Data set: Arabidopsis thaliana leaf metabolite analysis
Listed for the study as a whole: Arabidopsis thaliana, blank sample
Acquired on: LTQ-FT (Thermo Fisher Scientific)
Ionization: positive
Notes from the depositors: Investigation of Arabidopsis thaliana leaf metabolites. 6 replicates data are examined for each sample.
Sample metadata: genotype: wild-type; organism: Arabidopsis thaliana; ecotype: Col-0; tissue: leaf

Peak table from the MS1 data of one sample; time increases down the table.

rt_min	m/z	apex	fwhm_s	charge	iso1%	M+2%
4.16	265.955	8.3e3	7	-	-	-
4.16	1103.652	5.5e3	13	-	-	-
4.16	609.249	4.6e3	16	-	-	-
4.19	309.993	6.7e3	25	-	-	-
4.22	1255.508	5.3e3	9	-	-	-
4.23	819.416	1.3e4	18	-	-	-
4.23	810.371	5.6e3	7	-	-	-
4.26	1101.647	1.7e4	19	-	-	-
4.26	570.827	1.3e4	17	-	-	-
4.26	810.466	6.1e3	17	-	-	-
4.33	814.987	7.0e3	11	-	-	-
4.33	280.006	6.3e3	16	-	-	-
4.34	1185.648	1.2e4	17	-	-	-
4.36	1118.722	1.3e4	7	-	-	-
4.37	1123.626	7.6e3	6	-	-	-
4.37	235.181	7.5e3	17	-	-	-
4.37	1139.596	7.2e3	11	-	-	-
4.39	641.271	8.1e3	15	-	-	-
4.40	267.951	2.5e4	25	-	-	-
4.42	1120.669	1.1e4	11	-	-	-
4.42	224.945	6.4e3	5	-	-	-
4.43	1361.261	1.6e4	11	-	-	-
4.43	269.948	1.1e4	12	-	-	-
4.43	1101.544	3.9e3	5	-	-	-
4.47	265.955	2.1e4	5	-	-	-
4.47	570.326	1.4e4	9	-	-	-
4.53	609.234	5.4e3	9	-	-	-
4.55	810.984	4.3e3	12	-	-	-
4.56	808.406	1.4e4	35	-	-	-
4.56	307.995	6.4e3	9	-	-	-
4.61	265.955	2.3e4	5	-	-	-
4.63	1140.599	3.8e3	8	-	-	-
4.69	808.406	1.5e4	20	-	-	-
4.69	269.948	1.2e4	18	-	-	-
4.69	1124.633	3.8e3	8	-	-	-
4.71	570.326	2.3e4	11	2	53	-
4.71	625.276	1.5e4	78	-	-	-
4.71	309.004	1.3e4	18	-	-	-
4.71	811.390	1.2e4	6	-	-	-
4.72	1139.605	5.4e3	11	-	-	-
